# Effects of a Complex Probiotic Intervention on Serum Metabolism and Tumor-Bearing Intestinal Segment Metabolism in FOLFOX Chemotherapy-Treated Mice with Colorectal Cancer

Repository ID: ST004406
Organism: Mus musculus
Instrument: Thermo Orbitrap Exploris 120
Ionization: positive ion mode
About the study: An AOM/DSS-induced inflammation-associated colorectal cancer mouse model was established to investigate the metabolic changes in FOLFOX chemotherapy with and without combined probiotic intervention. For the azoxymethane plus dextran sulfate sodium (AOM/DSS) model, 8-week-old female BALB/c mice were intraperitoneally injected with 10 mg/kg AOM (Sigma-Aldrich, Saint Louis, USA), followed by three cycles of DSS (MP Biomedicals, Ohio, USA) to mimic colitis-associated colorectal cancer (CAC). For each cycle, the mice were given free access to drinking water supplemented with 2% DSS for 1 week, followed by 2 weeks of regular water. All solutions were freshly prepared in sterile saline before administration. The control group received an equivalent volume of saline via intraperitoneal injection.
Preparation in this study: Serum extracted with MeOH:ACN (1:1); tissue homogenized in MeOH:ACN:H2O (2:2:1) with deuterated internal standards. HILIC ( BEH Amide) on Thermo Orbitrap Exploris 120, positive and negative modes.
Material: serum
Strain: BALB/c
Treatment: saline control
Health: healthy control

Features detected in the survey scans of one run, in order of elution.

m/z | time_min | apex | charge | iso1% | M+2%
180.979 | 2.98 | 9.4e4 | - | - | -
166.051 | 2.98 | 9.2e4 | - | - | -
116.986 | 2.98 | 9.1e4 | - | - | -
141.005 | 2.98 | 8.7e4 | - | - | -
130.159 | 2.98 | 8.5e4 | - | - | -
199.181 | 2.98 | 7.8e4 | - | - | -
183.085 | 2.98 | 7.5e4 | - | - | -
172.097 | 2.98 | 7.5e4 | - | - | -
100.076 | 2.98 | 7.4e4 | - | - | -
279.093 | 2.98 | 7.4e4 | - | - | -
228.196 | 2.98 | 7.3e4 | - | - | -
182.032 | 2.98 | 7.0e4 | - | - | -
157.975 | 2.98 | 6.9e4 | - | - | -
526.432 | 2.98 | 6.4e4 | - | - | -
179.118 | 2.98 | 6.1e4 | - | - | -
302.063 | 2.98 | 5.9e4 | - | - | -
614.484 | 2.98 | 5.8e4 | - | - | -
280.163 | 2.98 | 5.0e4 | - | - | -
293.063 | 2.99 | 1.1e6 | - | - | -
144.102 | 2.99 | 8.8e5 | - | - | -
318.191 | 2.99 | 6.8e5 | - | - | -
200.068 | 2.99 | 1.7e5 | - | - | -
197.140 | 2.99 | 1.3e5 | - | - | -
281.090 | 2.99 | 9.9e4 | - | - | -
241.155 | 3.00 | 1.3e6 | - | - | -
380.256 | 3.00 | 1.5e5 | - | - | -
267.110 | 3.01 | 1.4e6 | - | - | -
279.110 | 3.01 | 8.6e5 | - | - | -
530.293 | 3.01 | 7.2e5 | - | - | -
182.081 | 3.01 | 4.4e5 | - | - | -
205.121 | 3.01 | 4.4e5 | - | - | -
145.050 | 3.01 | 3.8e5 | - | - | -
226.105 | 3.01 | 3.3e5 | - | - | -
201.934 | 3.01 | 1.7e5 | - | - | -
312.902 | 3.01 | 1.3e5 | - | - | -
387.877 | 3.01 | 1.2e5 | - | - | -
321.131 | 3.01 | 1.0e5 | - | - | -
365.157 | 3.01 | 9.8e4 | - | - | -
389.952 | 3.02 | 1.2e6 | - | - | -
392.906 | 3.02 | 1.1e6 | 1 | 14 | 26
294.929 | 3.02 | 1.1e6 | 1 | 7 | 16
291.975 | 3.02 | 6.6e5 | - | - | -
166.951 | 3.02 | 5.7e5 | - | - | -
278.952 | 3.02 | 5.3e5 | 1 | 18 | 29
593.070 | 3.02 | 4.6e5 | - | - | -
487.930 | 3.02 | 4.1e5 | - | - | -
347.941 | 3.02 | 3.4e5 | - | - | -
391.950 | 3.02 | 3.2e5 | - | - | -
256.982 | 3.02 | 3.1e5 | - | - | -
429.887 | 3.02 | 2.7e5 | - | - | -
350.896 | 3.02 | 2.6e5 | - | - | -
182.058 | 3.02 | 2.4e5 | - | - | -
257.993 | 3.02 | 2.2e5 | - | - | -
527.866 | 3.02 | 2.1e5 | - | - | -
474.765 | 3.02 | 2.1e5 | - | - | -
249.964 | 3.02 | 1.6e5 | - | - | -
595.067 | 3.02 | 1.6e5 | - | - | -
122.924 | 3.02 | 1.4e5 | - | - | -
178.951 | 3.02 | 1.4e5 | - | - | -
313.899 | 3.02 | 1.3e5 | - | - | -
411.877 | 3.02 | 1.2e5 | - | - | -
489.927 | 3.02 | 1.2e5 | - | - | -
432.841 | 3.02 | 1.1e5 | - | - | -
409.183 | 3.02 | 1.1e5 | - | - | -
352.894 | 3.02 | 8.9e4 | - | - | -
547.361 | 3.02 | 8.2e4 | - | - | -
666.761 | 3.04 | 2.9e6 | 1 | 17 | 46
568.783 | 3.04 | 2.8e6 | 1 | 10 | 39
486.838 | 3.04 | 1.8e6 | - | - | -
764.737 | 3.04 | 1.7e6 | 1 | 19 | -
724.802 | 3.04 | 1.6e6 | 1 | 16 | -
330.819 | 3.04 | 1.6e6 | - | - | -
731.964 | 3.04 | 1.6e6 | - | - | -
192.907 | 3.04 | 1.5e6 | - | - | -
428.796 | 3.04 | 1.4e6 | 1 | 7 | 48
316.920 | 3.04 | 1.4e6 | 1 | 7 | 24
628.802 | 3.04 | 1.3e6 | 1 | 19 | -
584.815 | 3.04 | 1.0e6 | - | - | -
336.890 | 3.04 | 9.6e5 | - | - | -
608.718 | 3.04 | 8.7e5 | - | - | -
488.836 | 3.04 | 7.5e5 | - | - | -
526.773 | 3.04 | 7.2e5 | - | - | -
414.897 | 3.04 | 7.1e5 | - | - | -
472.785 | 3.04 | 6.8e5 | - | - | -
668.737 | 3.04 | 6.5e5 | 1 | 33 | 42
139.915 | 3.04 | 6.2e5 | - | - | -
624.750 | 3.04 | 6.1e5 | - | - | -
532.846 | 3.04 | 6.0e5 | - | - | -
586.813 | 3.04 | 5.8e5 | - | - | -
630.783 | 3.04 | 5.7e5 | - | - | -
512.874 | 3.04 | 5.5e5 | - | - | -
806.653 | 3.04 | 5.5e5 | - | - | -
510.741 | 3.04 | 5.2e5 | - | - | -
804.673 | 3.04 | 5.2e5 | - | - | -
530.825 | 3.04 | 5.2e5 | 1 | 38 | 32
238.913 | 3.04 | 5.0e5 | - | - | -
768.700 | 3.04 | 4.7e5 | - | - | -
570.760 | 3.04 | 4.5e5 | - | - | -
490.883 | 3.04 | 4.4e5 | - | - | -
140.936 | 3.04 | 4.2e5 | - | - | -
706.695 | 3.04 | 4.1e5 | - | - | -
454.832 | 3.04 | 4.0e5 | - | - | -
866.690 | 3.04 | 3.8e5 | - | - | -
474.784 | 3.04 | 3.7e5 | - | - | -
610.721 | 3.04 | 3.6e5 | - | - | -
808.636 | 3.04 | 3.5e5 | - | - | -
610.851 | 3.04 | 3.4e5 | - | - | -
194.905 | 3.04 | 3.3e5 | - | - | -
474.803 | 3.04 | 3.2e5 | - | - | -
520.036 | 3.04 | 3.1e5 | - | - | -
237.892 | 3.04 | 3.1e5 | - | - | -
514.872 | 3.04 | 3.1e5 | - | - | -
552.809 | 3.04 | 3.1e5 | - | - | -
434.867 | 3.04 | 3.0e5 | - | - | -
274.910 | 3.04 | 3.0e5 | - | - | -
588.861 | 3.04 | 2.9e5 | - | - | -
650.786 | 3.04 | 2.9e5 | - | - | -
288.027 | 3.04 | 2.7e5 | - | - | -
376.825 | 3.04 | 2.7e5 | - | - | -
416.895 | 3.04 | 2.6e5 | - | - | -
388.861 | 3.04 | 2.5e5 | - | - | -
512.741 | 3.04 | 2.5e5 | - | - | -
422.059 | 3.04 | 2.5e5 | - | - | -
632.789 | 3.04 | 2.5e5 | - | - | -
374.809 | 3.04 | 2.4e5 | - | - | -
318.878 | 3.04 | 2.4e5 | - | - | -
572.763 | 3.04 | 2.2e5 | - | - | -
906.614 | 3.04 | 2.1e5 | - | - | -
334.873 | 3.04 | 2.0e5 | - | - | -
474.906 | 3.04 | 2.0e5 | - | - | -
473.781 | 3.04 | 2.0e5 | - | - | -
313.127 | 3.04 | 1.9e5 | - | - | -
566.708 | 3.04 | 1.9e5 | - | - | -
335.869 | 3.04 | 1.8e5 | - | - | -
572.741 | 3.04 | 1.8e5 | - | - | -
532.805 | 3.04 | 1.6e5 | - | - | -
456.830 | 3.04 | 1.6e5 | - | - | -
225.970 | 3.04 | 1.5e5 | - | - | -
220.941 | 3.04 | 1.5e5 | - | - | -
728.765 | 3.04 | 1.3e5 | - | - | -
433.846 | 3.04 | 1.3e5 | - | - | -
492.881 | 3.04 | 1.2e5 | - | - | -
611.694 | 3.04 | 1.2e5 | - | - | -
208.013 | 3.04 | 1.2e5 | - | - | -
293.858 | 3.04 | 1.1e5 | - | - | -
77.927 | 3.04 | 1.0e5 | - | - | -
362.905 | 3.04 | 1.0e5 | - | - | -
572.883 | 3.04 | 9.9e4 | - | - | -
591.387 | 3.04 | 9.9e4 | - | - | -
276.908 | 3.04 | 8.8e4 | - | - | -
358.854 | 3.04 | 8.7e4 | - | - | -
648.654 | 3.04 | 8.2e4 | - | - | -
387.936 | 3.05 | 2.4e6 | - | - | -
96.928 | 3.05 | 2.2e6 | - | - | -
395.098 | 3.05 | 1.8e6 | - | - | -
412.764 | 3.05 | 1.2e6 | - | - | -
289.959 | 3.05 | 1.1e6 | - | - | -
218.943 | 3.05 | 1.1e6 | - | - | -
84.911 | 3.05 | 1.1e6 | - | - | -
583.891 | 3.05 | 9.6e5 | - | - | -
205.998 | 3.05 | 8.9e5 | - | - | -
485.913 | 3.05 | 8.6e5 | - | - | -
130.086 | 3.05 | 8.4e5 | - | - | -
493.075 | 3.05 | 8.3e5 | - | - | -
180.872 | 3.05 | 7.7e5 | - | - | -
766.721 | 3.05 | 7.7e5 | - | - | -
389.935 | 3.05 | 7.1e5 | - | - | -
427.871 | 3.05 | 5.6e5 | - | - | -
414.763 | 3.05 | 5.1e5 | - | - | -
376.929 | 3.05 | 4.9e5 | 1 | 18 | 37
274.852 | 3.05 | 4.6e5 | - | - | -
345.926 | 3.05 | 4.6e5 | - | - | -
86.909 | 3.05 | 4.4e5 | - | - | -
525.849 | 3.05 | 4.0e5 | - | - | -
112.896 | 3.05 | 3.6e5 | - | - | -
401.952 | 3.05 | 3.5e5 | - | - | -
300.121 | 3.05 | 3.1e5 | - | - | -
632.762 | 3.05 | 2.7e5 | - | - | -
670.719 | 3.05 | 2.7e5 | - | - | -
356.855 | 3.05 | 2.7e5 | - | - | -
291.958 | 3.05 | 2.3e5 | - | - | -
770.682 | 3.05 | 2.2e5 | - | - | -
294.880 | 3.05 | 1.5e5 | - | - | -
610.696 | 3.05 | 1.4e5 | - | - | -
207.996 | 3.05 | 1.4e5 | - | - | -
672.698 | 3.05 | 1.3e5 | - | - | -
394.103 | 3.05 | 1.3e5 | - | - | -
276.850 | 3.05 | 1.2e5 | - | - | -
114.893 | 3.05 | 1.1e5 | - | - | -
222.823 | 3.05 | 9.8e4 | - | - | -
574.743 | 3.05 | 9.3e4 | - | - | -
375.804 | 3.05 | 9.2e4 | - | - | -
410.879 | 3.05 | 8.6e4 | - | - | -
98.926 | 3.05 | 7.8e4 | - | - | -
156.042 | 3.06 | 5.2e5 | - | - | -
247.949 | 3.06 | 2.7e5 | - | - | -
385.861 | 3.06 | 1.9e5 | - | - | -
140.047 | 3.06 | 1.7e5 | - | - | -
634.740 | 3.06 | 1.6e5 | - | - | -
468.731 | 3.06 | 1.3e5 | - | - | -
550.676 | 3.06 | 1.3e5 | - | - | -
276.832 | 3.06 | 1.2e5 | - | - | -
416.761 | 3.06 | 1.1e5 | - | - | -
512.720 | 3.06 | 1.1e5 | - | - | -
476.763 | 3.06 | 1.1e5 | - | - | -
431.770 | 3.06 | 1.1e5 | - | - | -
574.719 | 3.06 | 1.0e5 | - | - | -
314.787 | 3.07 | 2.0e6 | - | - | -
160.901 | 3.07 | 9.1e5 | - | - | -
316.785 | 3.07 | 8.2e5 | - | - | -
232.842 | 3.07 | 8.1e5 | - | - | -
370.754 | 3.07 | 7.8e5 | - | - | -
372.752 | 3.07 | 3.1e5 | - | - | -
414.744 | 3.07 | 3.0e5 | - | - | -
514.699 | 3.07 | 2.5e5 | - | - | -
234.840 | 3.07 | 2.4e5 | - | - | -
452.700 | 3.07 | 2.3e5 | - | - | -
576.699 | 3.07 | 1.7e5 | - | - | -
476.744 | 3.07 | 1.7e5 | - | - | -
396.790 | 3.07 | 1.7e5 | - | - | -
376.788 | 3.07 | 1.6e5 | - | - | -
638.699 | 3.07 | 1.5e5 | - | - | -
162.900 | 3.07 | 1.5e5 | - | - | -
416.742 | 3.07 | 1.3e5 | - | - | -
516.698 | 3.07 | 1.2e5 | - | - | -
195.881 | 3.07 | 1.2e5 | - | - | -
640.699 | 3.07 | 1.2e5 | - | - | -
318.783 | 3.07 | 1.1e5 | - | - | -
678.652 | 3.07 | 1.0e5 | - | - | -
454.697 | 3.07 | 9.6e4 | - | - | -
333.793 | 3.07 | 9.5e4 | - | - | -
417.737 | 3.07 | 7.7e4 | - | - | -
349.972 | 3.07 | 7.0e4 | - | - | -
102.091 | 3.08 | 1.5e6 | 1 | 5 | -
298.814 | 3.08 | 3.0e5 | - | - | -
196.952 | 3.08 | 2.5e5 | - | - | -
415.739 | 3.08 | 1.8e5 | - | - | -
354.780 | 3.08 | 1.5e5 | - | - | -
184.133 | 3.08 | 1.4e5 | - | - | -
216.868 | 3.08 | 1.2e5 | - | - | -
300.811 | 3.08 | 8.7e4 | - | - | -
334.864 | 3.08 | 6.7e4 | - | - | -
436.726 | 3.08 | 6.5e4 | - | - | -
233.079 | 3.08 | 5.9e4 | - | - | -
214.039 | 3.08 | 5.5e4 | - | - | -
70.065 | 3.09 | 8.0e5 | 1 | 6 | -
98.071 | 3.09 | 2.4e5 | - | - | -
145.108 | 3.09 | 1.2e5 | - | - | -
382.272 | 3.09 | 1.0e5 | - | - | -
87.067 | 3.09 | 7.2e4 | - | - | -
141.066 | 3.11 | 1.4e6 | 1 | 6 | -
174.124 | 3.11 | 1.0e6 | 1 | 7 | -
174.113 | 3.11 | 8.6e5 | - | - | -
229.155 | 3.11 | 3.6e5 | 1 | 11 | -
102.037 | 3.11 | 1.7e5 | - | - | -
373.133 | 3.11 | 1.4e5 | - | - | -
78.956 | 3.11 | 1.2e5 | - | - | -
123.055 | 3.11 | 8.5e4 | - | - | -
144.113 | 3.11 | 7.7e4 | - | - | -
84.044 | 3.11 | 7.2e4 | - | - | -
285.084 | 3.11 | 7.2e4 | - | - | -
293.063 | 3.11 | 6.4e4 | - | - | -
229.119 | 3.11 | 6.4e4 | - | - | -
116.076 | 3.11 | 5.9e4 | - | - | -
399.765 | 3.11 | 5.2e4 | - | - | -
144.102 | 3.12 | 1.2e5 | - | - | -
197.140 | 3.13 | 1.5e5 | - | - | -
119.118 | 3.13 | 1.4e5 | - | - | -
225.207 | 3.13 | 9.4e4 | - | - | -
168.077 | 3.13 | 9.3e4 | - | - | -
445.184 | 3.13 | 8.5e4 | - | - | -
180.102 | 3.13 | 8.3e4 | - | - | -
95.060 | 3.13 | 8.1e4 | - | - | -
167.049 | 3.13 | 7.1e4 | - | - | -
148.097 | 3.13 | 7.0e4 | - | - | -
257.124 | 3.13 | 6.3e4 | - | - | -
133.032 | 3.13 | 5.9e4 | - | - | -
166.051 | 3.13 | 5.2e4 | - | - | -
138.055 | 3.13 | 5.0e4 | - | - | -
198.087 | 3.15 | 2.3e6 | - | - | -
228.160 | 3.15 | 2.0e5 | - | - | -
110.071 | 3.15 | 1.1e5 | - | - | -
89.035 | 3.15 | 1.1e5 | - | - | -
199.180 | 3.15 | 8.1e4 | - | - | -
266.152 | 3.15 | 7.1e4 | - | - | -
200.997 | 3.15 | 6.9e4 | - | - | -
133.079 | 3.15 | 5.6e4 | - | - | -
162.113 | 3.16 | 1.9e6 | - | - | -
111.055 | 3.16 | 1.1e6 | 1 | 6 | -
74.096 | 3.16 | 8.1e5 | 1 | 4 | -
83.060 | 3.16 | 7.0e5 | 1 | 5 | -
127.098 | 3.16 | 6.3e5 | 1 | 6 | 16
245.150 | 3.16 | 5.2e5 | - | - | -
274.274 | 3.16 | 3.3e5 | 1 | 17 | -
97.076 | 3.16 | 3.0e5 | - | - | -
89.071 | 3.16 | 2.0e5 | - | - | -
131.118 | 3.16 | 1.8e5 | - | - | -
173.071 | 3.16 | 1.7e5 | - | - | -
190.098 | 3.16 | 1.4e5 | - | - | -
262.165 | 3.16 | 1.4e5 | - | - | -
202.119 | 3.16 | 1.3e5 | - | - | -
142.086 | 3.16 | 1.2e5 | - | - | -
188.128 | 3.16 | 9.9e4 | - | - | -
100.076 | 3.16 | 9.6e4 | - | - | -
231.170 | 3.16 | 8.9e4 | - | - | -
229.037 | 3.16 | 7.2e4 | - | - | -
128.082 | 3.16 | 7.2e4 | - | - | -
185.092 | 3.16 | 6.8e4 | - | - | -
125.107 | 3.16 | 6.8e4 | - | - | -
97.040 | 3.16 | 6.5e4 | - | - | -
158.165 | 3.16 | 6.3e4 | - | - | -
152.022 | 3.16 | 6.1e4 | - | - | -
202.180 | 3.16 | 6.1e4 | - | - | -
227.139 | 3.16 | 5.8e4 | - | - | -
100.112 | 3.16 | 5.7e4 | - | - | -
158.973 | 3.16 | 5.5e4 | - | - | -
110.060 | 3.16 | 5.0e4 | - | - | -
133.061 | 3.18 | 2.3e6 | - | - | -
115.050 | 3.18 | 2.3e6 | - | - | -
130.098 | 3.18 | 1.2e6 | 1 | 6 | -
90.055 | 3.18 | 8.9e5 | - | - | -
101.071 | 3.18 | 4.0e5 | - | - | -
112.087 | 3.18 | 2.5e5 | - | - | -
246.134 | 3.18 | 2.3e5 | - | - | -
86.060 | 3.18 | 2.2e5 | - | - | -
99.092 | 3.18 | 2.1e5 | - | - | -
155.043 | 3.18 | 1.9e5 | - | - | -
147.076 | 3.18 | 1.7e5 | - | - | -
114.055 | 3.18 | 1.7e5 | - | - | -
114.091 | 3.18 | 1.6e5 | - | - | -
126.055 | 3.18 | 1.5e5 | - | - | -
75.055 | 3.18 | 1.4e5 | - | - | -
189.160 | 3.18 | 1.4e5 | - | - | -
108.056 | 3.18 | 1.3e5 | - | - | -
144.066 | 3.18 | 1.2e5 | - | - | -
281.090 | 3.18 | 1.2e5 | - | - | -
140.118 | 3.18 | 9.9e4 | - | - | -
179.118 | 3.18 | 9.8e4 | - | - | -
125.071 | 3.18 | 9.8e4 | - | - | -
87.055 | 3.18 | 9.5e4 | - | - | -
152.071 | 3.18 | 9.4e4 | - | - | -
402.098 | 3.18 | 9.3e4 | - | - | -
185.032 | 3.18 | 9.2e4 | - | - | -
203.150 | 3.18 | 9.0e4 | - | - | -
106.086 | 3.18 | 9.0e4 | - | - | -
129.066 | 3.18 | 8.3e4 | - | - | -
216.134 | 3.18 | 8.2e4 | - | - | -
85.076 | 3.18 | 8.2e4 | - | - | -
188.176 | 3.18 | 7.6e4 | - | - | -
99.055 | 3.18 | 7.6e4 | - | - | -
188.082 | 3.18 | 7.5e4 | - | - | -
279.093 | 3.18 | 7.4e4 | - | - | -
446.136 | 3.18 | 7.4e4 | - | - | -
139.062 | 3.18 | 7.2e4 | - | - | -
228.196 | 3.18 | 6.6e4 | - | - | -
239.114 | 3.18 | 6.4e4 | - | - | -
280.162 | 3.18 | 6.3e4 | - | - | -
442.193 | 3.18 | 6.2e4 | - | - | -
158.154 | 3.18 | 6.0e4 | - | - | -
136.062 | 3.18 | 5.9e4 | - | - | -
195.123 | 3.18 | 5.8e4 | - | - | -
171.076 | 3.18 | 5.7e4 | - | - | -
137.107 | 3.18 | 5.6e4 | - | - | -
172.133 | 3.18 | 5.5e4 | - | - | -
169.076 | 3.18 | 5.5e4 | - | - | -
233.915 | 3.18 | 5.4e4 | - | - | -
85.029 | 3.18 | 5.3e4 | - | - | -
117.102 | 3.18 | 5.3e4 | - | - | -
163.050 | 3.18 | 5.1e4 | - | - | -
232.118 | 3.18 | 5.1e4 | - | - | -
204.133 | 3.19 | 1.3e6 | 1 | 8 | -
127.050 | 3.19 | 3.5e5 | - | - | -
256.082 | 3.19 | 3.2e5 | - | - | -
175.119 | 3.19 | 3.1e5 | - | - | -
176.128 | 3.19 | 2.0e5 | - | - | -
146.980 | 3.19 | 1.7e5 | - | - | -
157.097 | 3.19 | 1.4e5 | - | - | -
124.039 | 3.19 | 1.3e5 | - | - | -
153.088 | 3.19 | 1.0e5 | - | - | -
116.082 | 3.19 | 1.0e5 | - | - | -
160.097 | 3.19 | 8.4e4 | - | - | -
122.081 | 3.19 | 7.8e4 | - | - | -
116.986 | 3.19 | 7.5e4 | - | - | -
81.045 | 3.19 | 7.0e4 | - | - | -
290.269 | 3.19 | 6.0e4 | - | - | -
156.077 | 3.19 | 6.0e4 | - | - | -
294.155 | 3.19 | 5.6e4 | - | - | -
218.139 | 3.20 | 1.6e6 | - | - | -
271.140 | 3.20 | 4.1e5 | - | - | -
214.144 | 3.20 | 8.5e4 | - | - | -
388.254 | 3.20 | 6.5e4 | - | - | -
540.447 | 3.20 | 5.1e4 | - | - | -
84.126 | 3.22 | 1.8e6 | - | - | -
190.107 | 3.22 | 9.8e5 | - | - | -
77.079 | 3.23 | 2.7e6 | 1 | 7 | -
114.032 | 3.23 | 5.3e5 | - | - | -
152.142 | 3.23 | 4.9e5 | - | - | -
158.188 | 3.23 | 3.2e5 | - | - | -
684.203 | 3.23 | 1.1e5 | 1 | 61 | 49
179.024 | 3.23 | 9.5e4 | - | - | -
